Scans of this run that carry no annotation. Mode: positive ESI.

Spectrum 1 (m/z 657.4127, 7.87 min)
84.994 (9), 257.134 (9), 278.272 (6), 283.152 (6), 311.150 (31), 325.166 (19), 325.204 (6), 327.218 (8), 339.181 (47), 340.190 (36), 341.197 (92), 342.203 (13), 343.211 (10), 355.178 (53), 356.183 (13), 357.195 (25), 358.195 (6), 371.172 (25), 373.189 (12), 516.475 (6), 516.513 (12), 534.524 (12), 637.405 (6), 654.399 (11), 654.565 (26), 655.398 (49), 655.576 (14), 657.412 (100)

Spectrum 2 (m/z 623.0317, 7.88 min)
289.928 (4), 290.913 (4), 331.941 (9), 351.949 (8), 353.946 (4), 393.962 (19), 413.969 (10), 415.967 (10), 455.981 (16), 457.977 (5), 475.989 (17), 477.985 (32), 478.984 (4), 540.003 (83), 541.007 (11), 558.014 (26), 621.393 (5), 623.032 (100)

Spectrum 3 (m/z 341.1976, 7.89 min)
70.028 (4), 95.011 (5), 105.038 (10), 119.054 (8), 133.071 (6), 135.053 (4), 142.051 (5), 143.057 (4), 145.075 (5), 147.089 (13), 149.068 (7), 157.078 (6), 160.055 (5), 169.077 (5), 171.091 (13), 173.110 (5), 175.090 (6), 187.091 (5), 187.120 (4), 195.095 (4), 211.131 (4), 215.124 (4), 215.162 (5), 225.146 (4), 285.204 (7), 339.131 (4), 339.181 (8), 341.198 (100)

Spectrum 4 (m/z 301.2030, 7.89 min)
81.033 (27), 93.036 (50), 95.015 (26), 105.038 (35), 107.054 (43), 109.033 (20), 109.070 (30), 119.055 (50), 121.071 (41), 131.055 (27), 133.073 (36), 135.088 (21), 143.058 (29), 145.073 (62), 147.055 (18), 147.090 (41), 149.070 (57), 157.076 (35), 159.090 (37), 161.071 (24), 161.108 (20), 163.088 (60), 171.093 (23), 173.108 (28), 175.088 (100), 185.111 (22), 255.193 (20), 301.201 (19)

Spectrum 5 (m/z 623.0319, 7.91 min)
289.929 (7), 290.915 (5), 291.925 (4), 331.943 (9), 351.950 (8), 373.956 (4), 393.963 (20), 413.970 (12), 415.965 (13), 455.981 (13), 457.976 (8), 475.988 (17), 477.984 (30), 540.004 (82), 541.009 (9), 558.014 (26), 623.031 (100)

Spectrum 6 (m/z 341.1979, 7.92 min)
81.032 (11), 95.055 (10), 105.036 (5), 107.050 (9), 131.053 (4), 133.069 (4), 135.052 (6), 143.058 (5), 149.067 (12), 151.086 (10), 159.091 (7), 161.072 (8), 167.058 (5), 169.075 (4), 171.091 (12), 175.086 (7), 175.120 (5), 177.142 (8), 178.142 (4), 183.091 (6), 197.110 (5), 199.125 (7), 209.109 (5), 225.147 (5), 229.139 (5), 285.203 (5), 339.182 (7), 341.198 (100)

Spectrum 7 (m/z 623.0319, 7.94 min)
269.923 (4), 289.931 (6), 290.914 (4), 329.946 (4), 331.943 (11), 351.950 (9), 353.943 (4), 373.189 (5), 393.963 (22), 413.970 (13), 415.966 (13), 455.983 (21), 457.978 (5), 475.989 (20), 477.984 (35), 540.003 (85), 541.006 (12), 558.016 (29), 623.032 (100)

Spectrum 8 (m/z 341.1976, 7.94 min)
81.035 (5), 84.049 (3), 91.018 (6), 93.036 (7), 105.038 (6), 107.055 (6), 121.034 (5), 121.069 (5), 143.058 (4), 149.068 (5), 149.109 (4), 157.075 (10), 159.057 (4), 171.092 (4), 175.085 (4), 177.141 (6), 185.108 (6), 187.123 (5), 197.109 (7), 199.127 (5), 201.111 (4), 209.058 (4), 211.129 (5), 229.137 (6), 285.209 (5), 339.183 (7), 341.198 (100)

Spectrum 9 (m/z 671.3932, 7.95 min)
339.182 (17), 340.187 (4), 355.178 (100), 356.182 (25), 357.188 (5)

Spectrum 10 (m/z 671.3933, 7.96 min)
339.183 (17), 340.187 (4), 355.178 (100), 356.182 (22), 357.188 (4)

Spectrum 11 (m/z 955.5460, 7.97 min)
333.230 (1), 334.233 (1), 517.275 (1), 639.401 (1), 679.331 (10), 680.336 (4), 681.339 (1), 793.489 (1), 794.497 (1), 955.546 (100)

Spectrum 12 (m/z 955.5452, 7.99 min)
184.052 (1), 333.233 (1), 347.081 (1), 365.098 (1), 390.021 (1), 491.252 (1), 518.495 (1), 639.399 (1), 641.419 (1), 653.312 (4), 654.313 (1), 655.323 (1), 679.337 (4), 680.338 (2), 681.335 (1), 705.348 (1), 706.357 (1), 793.479 (2), 794.499 (1), 955.545 (100)

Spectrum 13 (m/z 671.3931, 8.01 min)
133.073 (6), 262.238 (13), 297.132 (6), 325.201 (10), 339.181 (30), 340.188 (13), 341.198 (20), 342.201 (5), 343.212 (9), 355.178 (100), 356.183 (30), 357.194 (32), 359.211 (10), 369.156 (6), 371.174 (25), 373.189 (12), 385.159 (6), 528.511 (20), 529.516 (6), 530.526 (6), 546.519 (20), 547.301 (6), 547.531 (10), 548.541 (6), 655.401 (5), 668.522 (7), 669.428 (12), 671.397 (23)

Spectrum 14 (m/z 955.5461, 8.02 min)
307.214 (1), 308.219 (1), 347.086 (1), 491.251 (1), 653.316 (8), 654.321 (2), 655.320 (1), 679.331 (1), 705.348 (3), 706.352 (1), 793.490 (2), 794.494 (1), 955.546 (100)

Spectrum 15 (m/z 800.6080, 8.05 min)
104.075 (13), 132.074 (8), 184.051 (96), 185.054 (9), 797.627 (6), 798.633 (4), 800.608 (100)

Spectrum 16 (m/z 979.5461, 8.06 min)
96.994 (1), 128.114 (1), 184.052 (1), 339.180 (1), 340.193 (1), 341.193 (1), 343.214 (1), 355.184 (1), 356.180 (1), 405.128 (2), 515.257 (1), 657.407 (1), 658.440 (1), 659.428 (1), 660.424 (1), 661.458 (1), 677.314 (5), 678.314 (2), 679.325 (1), 705.349 (5), 706.348 (2), 707.356 (1), 708.353 (1), 817.491 (2), 818.499 (1), 976.671 (1), 977.594 (1), 979.548 (100)

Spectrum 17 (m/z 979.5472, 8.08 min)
95.053 (2), 109.070 (2), 184.049 (2), 195.087 (2), 310.169 (2), 337.162 (1), 339.184 (2), 341.193 (2), 355.174 (2), 357.196 (2), 373.189 (1), 518.479 (2), 644.449 (2), 657.414 (2), 658.417 (2), 659.424 (3), 660.429 (3), 661.421 (3), 662.401 (2), 677.314 (9), 705.349 (4), 706.348 (2), 818.509 (2), 975.611 (2), 976.611 (3), 976.740 (2), 977.628 (3), 979.544 (100)

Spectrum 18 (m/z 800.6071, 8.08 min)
104.075 (16), 132.073 (9), 184.051 (88), 185.054 (11), 797.633 (6), 798.643 (5), 800.607 (100)

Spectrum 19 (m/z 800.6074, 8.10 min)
104.075 (19), 132.073 (9), 184.051 (82), 185.054 (10), 797.624 (3), 798.635 (5), 800.608 (100)

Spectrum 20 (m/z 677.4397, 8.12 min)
191.044 (6), 299.148 (4), 317.159 (32), 318.163 (6), 327.176 (4), 327.219 (7), 339.183 (17), 340.185 (6), 341.197 (20), 342.202 (8), 343.182 (7), 343.215 (26), 344.214 (5), 355.177 (27), 356.186 (10), 357.193 (21), 359.207 (11), 361.224 (6), 371.173 (25), 372.177 (7), 373.188 (14), 562.457 (10), 563.462 (6), 657.416 (9), 658.419 (7), 674.413 (13), 675.424 (100), 677.436 (36)

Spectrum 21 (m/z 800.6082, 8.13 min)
86.062 (3), 104.075 (22), 132.074 (8), 184.051 (95), 185.054 (10), 797.632 (4), 798.636 (5), 800.608 (100)

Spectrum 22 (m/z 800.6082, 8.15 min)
104.075 (19), 132.073 (8), 184.051 (91), 185.054 (8), 797.628 (4), 798.634 (3), 800.608 (100)

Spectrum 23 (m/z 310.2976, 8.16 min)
72.006 (28), 83.049 (6), 97.068 (3), 109.069 (5), 114.061 (16), 121.072 (3), 128.076 (9), 142.095 (17), 143.096 (5), 147.055 (5), 149.105 (3), 170.130 (6), 175.125 (3), 184.862 (5), 198.165 (5), 198.201 (4), 202.874 (2), 212.177 (3), 226.204 (6), 240.216 (6), 254.233 (5), 256.248 (9), 269.294 (3), 310.298 (100)

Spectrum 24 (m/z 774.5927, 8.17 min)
104.075 (15), 132.074 (9), 184.051 (100), 185.055 (9), 774.591 (71)

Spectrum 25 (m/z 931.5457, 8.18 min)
157.078 (1), 159.090 (1), 184.048 (2), 300.276 (1), 309.230 (1), 365.092 (1), 368.041 (1), 405.129 (1), 433.328 (1), 517.278 (1), 566.551 (2), 567.557 (1), 655.329 (5), 656.335 (2), 679.331 (7), 680.336 (3), 681.333 (1), 682.345 (1), 765.452 (1), 769.487 (2), 770.498 (1), 911.562 (1), 928.609 (1), 928.669 (1), 929.553 (1), 929.613 (1), 929.662 (1), 931.545 (100)

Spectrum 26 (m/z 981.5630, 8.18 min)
334.234 (1), 517.265 (1), 659.436 (1), 660.428 (1), 679.329 (7), 680.338 (2), 681.340 (1), 705.351 (2), 706.350 (1), 819.505 (1), 977.645 (1), 978.595 (1), 979.547 (1), 979.667 (1), 981.562 (100)

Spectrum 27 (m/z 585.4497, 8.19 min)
81.034 (54), 105.037 (51), 107.054 (82), 119.055 (63), 121.071 (50), 131.058 (50), 133.074 (98), 135.089 (47), 145.075 (73), 147.089 (57), 157.074 (40), 159.093 (63), 161.109 (100), 171.093 (62), 173.108 (84), 175.124 (45), 183.095 (51), 185.109 (52), 199.125 (58), 241.179 (68), 259.189 (72), 309.233 (100), 333.230 (94), 334.235 (43), 339.180 (40), 582.475 (50), 583.415 (55), 585.445 (93)

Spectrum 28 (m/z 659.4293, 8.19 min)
84.993 (6), 278.268 (10), 297.194 (9), 310.177 (9), 311.188 (7), 325.200 (11), 327.182 (10), 327.219 (8), 339.182 (52), 340.186 (20), 341.198 (68), 342.198 (9), 343.214 (27), 355.179 (60), 356.179 (9), 357.193 (38), 358.195 (6), 359.212 (17), 371.175 (17), 373.187 (17), 375.204 (6), 516.512 (12), 517.510 (8), 534.523 (18), 656.412 (13), 656.568 (9), 657.416 (55), 659.429 (100)

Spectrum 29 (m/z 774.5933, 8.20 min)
104.074 (13), 132.074 (6), 184.051 (100), 185.055 (5), 772.625 (4), 774.592 (86)

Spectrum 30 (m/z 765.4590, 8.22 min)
184.051 (100), 185.054 (5), 428.367 (5), 489.243 (11), 490.247 (3), 517.274 (8), 765.458 (52)

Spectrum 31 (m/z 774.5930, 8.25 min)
104.074 (12), 132.074 (6), 184.051 (100), 185.054 (7), 731.501 (3), 774.591 (81)

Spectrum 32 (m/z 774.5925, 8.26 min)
104.075 (22), 132.073 (6), 184.051 (100), 185.054 (9), 774.591 (89)

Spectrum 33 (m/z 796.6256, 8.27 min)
104.075 (9), 132.074 (3), 184.051 (100), 185.054 (7), 796.628 (6)

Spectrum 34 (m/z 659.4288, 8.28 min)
95.051 (7), 297.200 (8), 310.178 (12), 311.179 (7), 325.196 (7), 327.219 (7), 339.183 (94), 340.186 (29), 341.197 (78), 342.204 (18), 343.179 (7), 343.212 (22), 355.178 (59), 356.187 (13), 357.193 (47), 358.197 (11), 359.209 (15), 371.174 (19), 372.175 (11), 373.189 (35), 375.202 (9), 516.509 (18), 517.516 (7), 534.522 (24), 624.398 (14), 656.408 (29), 657.416 (60), 659.429 (100)

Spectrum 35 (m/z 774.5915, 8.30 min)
104.075 (20), 132.073 (9), 184.051 (94), 185.054 (8), 772.617 (3), 774.592 (100)

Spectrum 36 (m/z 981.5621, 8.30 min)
85.067 (1), 105.037 (1), 107.055 (1), 149.106 (1), 184.053 (1), 354.178 (1), 355.179 (1), 371.189 (1), 500.479 (1), 518.483 (1), 607.356 (1), 637.380 (1), 653.309 (3), 654.321 (2), 660.432 (1), 679.336 (2), 731.367 (5), 732.370 (2), 819.494 (1), 820.501 (1), 977.651 (1), 978.660 (1), 978.714 (1), 978.803 (1), 979.530 (1), 979.572 (1), 979.622 (1), 981.562 (100)

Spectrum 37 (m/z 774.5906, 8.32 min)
104.075 (15), 132.073 (7), 184.051 (91), 185.054 (6), 774.593 (100)

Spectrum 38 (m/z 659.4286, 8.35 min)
121.072 (1), 264.254 (1), 278.270 (2), 311.184 (2), 327.220 (2), 339.182 (4), 340.188 (1), 341.197 (14), 342.204 (3), 343.213 (5), 344.218 (1), 345.232 (1), 355.177 (9), 356.181 (4), 357.190 (5), 358.199 (2), 359.209 (2), 371.172 (4), 373.190 (5), 375.203 (2), 516.508 (5), 534.521 (4), 535.526 (1), 638.412 (4), 639.413 (2), 656.424 (8), 657.420 (17), 659.429 (100)

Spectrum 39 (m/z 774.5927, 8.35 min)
104.075 (21), 132.074 (12), 184.051 (97), 185.055 (9), 774.592 (100)

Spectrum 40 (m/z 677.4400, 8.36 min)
175.087 (15), 191.082 (29), 285.132 (15), 299.148 (12), 300.153 (11), 301.164 (21), 317.161 (24), 325.201 (23), 327.217 (35), 339.184 (27), 341.198 (24), 343.214 (100), 344.216 (26), 345.190 (13), 355.179 (43), 356.183 (12), 357.194 (24), 359.208 (15), 360.218 (24), 371.173 (32), 372.179 (10), 373.190 (36), 374.191 (13), 547.303 (13), 617.381 (12), 674.417 (24), 675.425 (95), 677.439 (42)

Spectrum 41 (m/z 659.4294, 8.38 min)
121.073 (6), 243.116 (5), 264.253 (5), 278.270 (10), 280.246 (5), 311.185 (5), 325.202 (5), 327.220 (12), 339.183 (16), 341.198 (54), 342.200 (18), 343.211 (17), 355.177 (55), 356.184 (14), 357.193 (35), 358.200 (6), 359.211 (14), 371.172 (21), 373.190 (8), 375.205 (5), 516.515 (13), 517.514 (8), 534.522 (12), 655.575 (5), 656.418 (21), 656.565 (5), 657.419 (52), 659.428 (100)

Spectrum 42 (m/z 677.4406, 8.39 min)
119.055 (9), 175.087 (9), 191.048 (10), 191.084 (10), 299.147 (8), 317.162 (13), 325.204 (28), 326.207 (8), 327.221 (14), 339.183 (15), 340.193 (8), 341.200 (21), 343.213 (51), 344.215 (15), 355.177 (67), 356.183 (19), 357.194 (34), 359.209 (18), 371.173 (38), 372.177 (10), 373.190 (100), 374.195 (20), 375.237 (8), 507.273 (17), 659.430 (9), 674.417 (17), 675.427 (83), 677.438 (68)

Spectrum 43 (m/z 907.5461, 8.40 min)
104.073 (2), 107.053 (1), 132.073 (3), 154.984 (1), 159.093 (1), 184.050 (2), 207.974 (2), 309.225 (1), 341.202 (1), 368.041 (1), 539.530 (2), 655.331 (8), 656.341 (1), 657.337 (1), 685.619 (2), 698.438 (2), 723.595 (1), 738.458 (2), 739.465 (2), 741.472 (2), 742.458 (2), 851.562 (1), 886.569 (1), 892.614 (2), 904.590 (3), 905.578 (4), 905.790 (1), 907.546 (100)

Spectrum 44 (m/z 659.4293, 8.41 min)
280.249 (5), 299.148 (6), 325.203 (7), 327.185 (10), 327.222 (5), 339.183 (14), 340.188 (7), 341.164 (5), 341.198 (53), 342.202 (12), 343.214 (15), 353.166 (5), 355.178 (51), 356.179 (14), 357.194 (26), 358.200 (5), 359.212 (12), 371.174 (33), 372.180 (11), 373.185 (10), 516.514 (10), 534.516 (15), 638.407 (9), 639.418 (7), 656.409 (21), 656.567 (5), 657.415 (100), 659.427 (72)

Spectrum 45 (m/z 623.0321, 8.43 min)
269.922 (4), 287.934 (5), 289.929 (5), 291.926 (3), 331.943 (11), 351.950 (8), 353.947 (5), 393.963 (19), 395.959 (5), 413.970 (14), 415.965 (12), 455.981 (15), 457.981 (5), 475.989 (20), 477.985 (33), 478.975 (4), 540.003 (82), 541.007 (9), 558.014 (26), 623.031 (100)

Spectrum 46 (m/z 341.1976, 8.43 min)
95.015 (5), 105.037 (6), 109.033 (4), 109.071 (7), 111.052 (5), 117.037 (4), 119.056 (8), 121.069 (12), 133.072 (6), 144.024 (4), 145.074 (4), 147.084 (5), 149.065 (4), 155.057 (7), 157.074 (5), 159.091 (6), 161.073 (8), 161.107 (8), 165.076 (4), 171.094 (5), 173.081 (5), 177.140 (8), 183.096 (6), 199.126 (5), 267.189 (5), 285.205 (9), 339.180 (11), 341.198 (100)

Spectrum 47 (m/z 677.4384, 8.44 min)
161.072 (10), 299.149 (7), 300.159 (7), 317.158 (34), 325.128 (23), 325.204 (19), 326.132 (10), 327.217 (24), 339.181 (21), 340.192 (8), 341.195 (21), 343.175 (9), 343.212 (36), 355.178 (100), 356.181 (23), 357.190 (47), 358.195 (11), 359.212 (12), 371.172 (59), 372.179 (15), 373.188 (50), 374.188 (13), 387.169 (11), 577.389 (8), 659.424 (13), 674.440 (15), 675.427 (63), 677.439 (57)

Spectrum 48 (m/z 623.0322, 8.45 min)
269.921 (5), 287.933 (4), 289.929 (5), 290.914 (4), 291.926 (4), 309.206 (5), 329.946 (5), 331.941 (10), 337.166 (5), 351.950 (8), 353.946 (4), 373.958 (4), 393.963 (20), 413.970 (12), 415.964 (11), 455.981 (17), 475.989 (20), 477.985 (34), 478.979 (4), 540.004 (90), 541.006 (8), 558.016 (30), 623.031 (100)

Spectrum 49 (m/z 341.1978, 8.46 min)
81.032 (4), 93.034 (7), 119.053 (6), 121.071 (12), 129.040 (4), 131.056 (5), 132.060 (4), 145.072 (5), 149.106 (4), 169.080 (4), 171.092 (5), 173.072 (3), 177.140 (6), 181.079 (6), 184.964 (4), 188.984 (4), 211.130 (4), 227.160 (5), 243.112 (3), 267.206 (4), 285.209 (10), 341.196 (100)

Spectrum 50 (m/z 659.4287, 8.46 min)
147.091 (6), 161.107 (6), 311.184 (5), 323.184 (6), 325.201 (6), 327.145 (20), 327.218 (14), 328.152 (6), 328.219 (5), 339.182 (14), 340.184 (6), 341.159 (9), 341.197 (39), 342.201 (9), 343.212 (14), 355.179 (42), 356.184 (14), 357.193 (35), 358.197 (10), 359.211 (17), 371.173 (13), 373.191 (14), 516.512 (5), 534.520 (5), 641.423 (5), 656.406 (9), 657.420 (35), 659.429 (100)

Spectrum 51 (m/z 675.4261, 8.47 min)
301.164 (13), 317.159 (65), 318.162 (11), 325.133 (15), 325.203 (19), 327.218 (26), 339.181 (31), 341.198 (48), 342.201 (20), 343.211 (50), 355.178 (87), 356.181 (39), 357.193 (40), 358.194 (14), 359.206 (27), 371.176 (50), 373.187 (59), 387.169 (54), 529.512 (12), 547.523 (12), 548.538 (12), 577.383 (19), 659.427 (13), 672.405 (16), 672.464 (16), 673.423 (71), 673.514 (15), 675.425 (100)

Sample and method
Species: Sarcophyton glaucum
Instrument: maXis
Preparation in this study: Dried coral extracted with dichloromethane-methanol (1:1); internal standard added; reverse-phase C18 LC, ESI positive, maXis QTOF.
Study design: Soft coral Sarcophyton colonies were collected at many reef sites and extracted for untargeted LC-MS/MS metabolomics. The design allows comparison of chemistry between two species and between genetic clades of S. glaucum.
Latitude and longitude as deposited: 7.21 N, 134.38 E
Extract: dichloromethane-methanol (1:1)
Material: soft coral tissue, dried
Method: C18 reverse phase, ESI positive, maXis
Genotype: clade D
Title: Sarcophyton coral samples from Palau
Repository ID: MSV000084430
